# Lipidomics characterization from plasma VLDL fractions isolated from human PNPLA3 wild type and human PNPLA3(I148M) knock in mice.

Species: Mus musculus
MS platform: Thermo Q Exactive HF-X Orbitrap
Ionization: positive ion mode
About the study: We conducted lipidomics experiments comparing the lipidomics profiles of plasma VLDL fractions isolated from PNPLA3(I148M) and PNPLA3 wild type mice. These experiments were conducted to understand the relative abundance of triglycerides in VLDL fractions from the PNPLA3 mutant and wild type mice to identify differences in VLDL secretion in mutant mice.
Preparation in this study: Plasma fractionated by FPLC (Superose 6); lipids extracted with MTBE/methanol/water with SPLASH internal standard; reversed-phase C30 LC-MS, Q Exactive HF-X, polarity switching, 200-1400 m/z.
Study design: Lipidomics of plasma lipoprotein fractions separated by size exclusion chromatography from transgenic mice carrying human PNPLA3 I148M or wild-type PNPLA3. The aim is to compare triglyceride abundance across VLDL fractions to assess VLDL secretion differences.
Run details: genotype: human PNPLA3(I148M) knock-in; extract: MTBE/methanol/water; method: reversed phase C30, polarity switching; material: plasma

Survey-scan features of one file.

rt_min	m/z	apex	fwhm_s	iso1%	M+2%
0.87	242.0348	8.4e5	4	-	-
0.92	353.9361	8.7e5	49	-	-
1.01	261.1309	2.6e6	6	11	-
1.01	226.9515	1.1e6	5	-	-
1.01	202.1802	9.5e5	5	12	-
1.01	305.1570	6.6e5	8	16	-
1.01	371.2770	4.5e5	11	22	-
1.01	300.2018	4.3e5	15	-	-
1.02	217.1048	1.6e7	7	9	1
1.02	256.1755	5.5e5	15	9	-
1.04	327.2505	9.7e5	15	18	-
1.04	355.2818	4.5e5	15	21	-
1.05	212.1493	8.6e5	14	7	-
1.05	245.0997	4.5e5	7	-	-
1.07	213.1097	7.8e5	11	10	-
1.07	231.1202	6.9e5	11	-	-
1.07	201.1099	5.6e5	7	-	-
1.07	201.0735	4.9e5	10	-	-
1.10	215.1256	5.2e6	10	10	-
1.12	243.1204	1.1e6	9	11	-
1.13	257.1360	7.0e6	8	13	2
1.13	229.1412	6.2e6	9	11	-
1.13	273.1672	3.5e6	9	11	-
1.13	233.0785	2.0e6	11	13	-
1.13	239.1115	6.9e5	13	-	-
1.13	331.2087	4.4e5	9	-	-
1.15	271.1516	1.1e6	16	11	-
1.15	269.1359	1.1e6	10	-	-
1.15	251.1856	1.0e6	11	17	-
1.15	315.1778	8.1e5	11	14	-
1.16	285.1308	6.5e5	11	11	-
1.18	235.1542	1.0e6	11	-	-
1.19	299.1101	2.2e7	10	14	2
1.19	277.1282	4.2e6	9	14	2
1.19	224.1857	2.3e6	10	12	27
1.19	315.0839	1.0e6	9	14	-
1.19	252.1807	9.6e5	11	-	-
1.19	203.0915	6.1e5	9	-	-
1.19	214.1803	5.3e5	11	-	-
1.19	310.2224	4.4e5	10	-	-
1.19	236.1625	4.4e5	10	-	-
1.21	261.1098	9.2e6	10	15	-
1.21	207.1593	3.6e6	10	13	-
1.21	294.1547	2.9e6	10	-	-
1.21	322.1860	1.6e6	9	13	-
1.21	247.1541	9.9e5	9	16	-
1.21	264.1806	9.3e5	9	7	-
1.21	216.1960	5.9e5	11	-	-
1.22	244.1908	7.5e5	12	12	-
1.22	365.1922	4.9e5	10	-	-
1.24	239.1278	7.6e5	11	16	-
1.25	228.1960	1.4e6	13	14	-
1.25	207.1704	9.8e5	12	10	-
1.25	279.0933	8.8e5	10	20	-
1.25	250.1778	7.4e5	12	-	-
1.32	376.2593	4.6e5	11	28	-
1.33	317.1360	1.4e6	11	18	-
1.33	393.2860	7.3e5	10	20	-
1.33	230.1905	7.2e5	7	18	-
1.33	277.1429	5.0e5	11	15	-
1.34	299.1829	9.8e5	11	16	-
1.34	294.2276	4.5e5	10	-	-
1.36	255.1566	5.7e5	17	-	-
1.37	266.2326	6.4e5	7	15	-
1.39	249.2061	1.1e6	7	16	-
1.39	271.1879	8.6e5	6	11	-
1.40	244.2061	1.2e7	5	19	1
1.40	226.0122	5.3e5	89	-	-
1.42	337.1046	1.6e7	9	20	2
1.42	315.1223	2.1e6	10	18	-
1.43	332.1492	4.4e6	9	20	2
1.43	360.1805	1.1e6	10	26	-
1.43	353.0785	4.8e5	9	22	-
1.47	288.2896	6.6e5	14	18	-
1.50	272.2584	6.6e5	10	19	-
1.60	304.2999	1.4e6	13	21	-
1.60	403.3896	8.2e5	8	27	-
1.65	306.2638	2.6e6	8	17	2
1.74	429.4053	8.4e5	11	30	-
1.78	365.1360	1.3e7	10	22	3
1.78	360.1805	4.9e6	11	23	3
1.78	343.1540	3.4e6	11	23	3
1.78	388.2118	1.9e6	10	25	-
1.78	431.2178	8.0e5	10	26	-
1.78	381.1099	5.8e5	10	25	-
1.84	232.1122	6.9e5	7	21	-
1.87	267.1720	6.9e6	9	14	-
1.87	291.2317	7.6e5	11	23	-
1.87	312.2297	6.8e5	9	20	-
1.87	355.2354	4.7e5	9	13	-
1.93	455.4209	6.7e5	13	30	-
1.93	399.2507	4.6e5	11	25	-
2.01	324.2169	6.0e5	10	20	-
2.02	279.1591	5.2e6	10	19	2
2.02	301.1410	1.7e6	10	17	-
2.11	431.4210	1.1e7	8	28	4
2.15	333.3345	5.5e5	13	-	-
2.24	332.3311	2.2e6	13	-	-
2.26	457.4367	9.5e6	12	31	5
2.27	242.0349	7.1e5	4	-	-
2.33	425.2147	5.4e5	11	17	-
2.33	403.2329	4.7e5	12	24	-
2.39	353.9362	1.5e6	206	-	-
2.39	387.3945	1.0e6	10	-	-
2.44	242.0348	6.2e5	4	-	-
2.56	413.4103	8.8e5	17	27	-
2.72	293.2474	5.1e5	11	-	-
2.76	330.3366	1.0e6	8	24	-
2.78	355.9343	6.6e5	202	-	-
2.97	356.3523	1.1e6	8	22	-
3.05	459.4523	8.1e6	9	28	4
3.15	415.4259	5.1e5	12	26	-
3.31	360.3624	4.5e5	13	29	-
3.36	529.3999	2.7e7	9	29	5
3.36	464.3586	1.8e6	12	25	-
3.36	528.3937	1.7e6	10	-	-
3.36	268.2998	4.9e5	8	17	-
3.36	551.3815	4.3e5	9	36	-
3.48	487.3527	1.6e6	9	28	5
3.48	588.4476	7.6e5	9	30	8
3.54	544.4214	1.4e6	9	32	7
3.54	415.4259	4.8e5	13	28	-
3.58	500.3950	2.1e6	9	32	6
3.60	684.4454	7.3e5	13	39	11
3.63	456.3686	2.2e6	9	30	6
3.68	412.3422	1.3e6	9	28	5
3.68	654.3327	6.8e5	13	36	12
3.68	417.2976	4.5e5	8	31	-
3.82	636.4242	1.9e6	19	34	9
4.11	358.3679	7.6e5	9	28	-
4.24	312.3625	5.4e5	11	19	-
4.26	284.2948	1.6e6	179	20	-
4.85	354.3003	8.8e5	9	22	-
5.28	383.4443	4.3e5	81	-	-
5.59	382.4408	1.4e6	85	-	-
5.59	209.1538	4.5e5	12	-	-
5.61	226.1803	1.1e6	12	13	-
5.61	408.3087	1.1e6	12	23	-
5.61	474.3906	5.7e5	11	27	-
5.61	430.3644	4.8e5	12	27	-
5.84	261.1309	6.9e5	4	-	-
5.84	242.0349	5.5e5	4	-	-
5.84	300.2018	5.3e5	4	-	-
5.84	344.2281	4.9e5	4	-	-
5.84	305.1572	4.6e5	6	-	-
5.84	261.0659	4.5e5	4	-	-
6.10	339.2870	4.6e5	9	26	-
6.18	244.1909	8.2e5	12	16	-
6.42	284.2948	2.4e6	11	19	-
6.81	658.5107	8.5e5	234	-	-
6.82	391.2843	2.6e6	12	27	-
6.82	413.2664	1.9e6	10	24	-
6.82	454.2929	4.3e5	11	28	-
6.85	702.5372	6.0e5	235	-	-
6.85	600.4687	5.8e5	58	-	-
6.85	628.5001	5.7e5	203	-	-
6.85	644.4951	5.3e5	66	-	-
6.94	393.2979	8.3e5	6	26	-
7.00	496.4212	7.9e5	195	31	-
7.00	584.4739	7.7e5	206	-	-
7.00	556.4425	6.8e5	271	-	-
7.00	672.5262	4.5e5	204	-	-
7.06	540.4476	7.9e5	202	-	-
7.06	452.3949	6.6e5	134	31	-
7.28	721.5860	6.8e5	43	53	-
7.28	683.6096	4.7e5	39	51	19
7.32	701.6200	1.7e7	44	50	-
7.32	723.6018	7.8e6	42	46	12
7.32	789.6838	1.2e6	42	-	-
7.32	699.6045	1.0e6	45	51	-
7.32	718.6470	9.0e5	44	45	-
7.34	682.6546	3.0e6	44	26	-
7.34	745.6577	7.4e5	42	-	-
7.34	746.6774	5.2e5	45	52	20
7.36	790.6868	6.3e5	44	33	-
7.38	702.2145	6.5e5	8	60	46
7.39	681.6513	6.5e6	44	-	-
7.64	312.3261	7.4e5	7	23	-
8.23	338.3417	1.6e6	150	26	-
8.34	360.3237	4.7e5	92	-	-
8.38	729.6513	5.6e5	56	55	-
8.59	776.2333	4.7e5	8	75	60
9.65	466.5351	6.1e5	6	39	-
10.02	393.3390	1.4e6	4	-	-
10.17	679.5757	1.4e6	42	44	12
10.17	658.5970	1.1e6	43	-	-
10.24	657.5937	2.6e6	38	-	-
10.24	637.6250	5.8e5	40	-	-
10.25	659.6041	5.4e5	42	-	-
10.34	393.3390	1.2e6	6	-	-
10.46	801.5990	1.2e6	10	46	12
10.73	683.6095	6.7e5	44	-	-
10.90	493.4733	6.5e5	264	-	-
10.95	801.5990	1.3e6	11	45	14
11.24	494.5664	2.2e6	9	38	7
11.55	255.1063	4.3e5	233	-	-
11.99	730.6823	7.0e5	18	53	-
12.04	703.6555	1.7e6	23	22	-
12.05	393.3394	4.9e5	5	-	-
12.10	689.6443	4.9e5	27	-	-
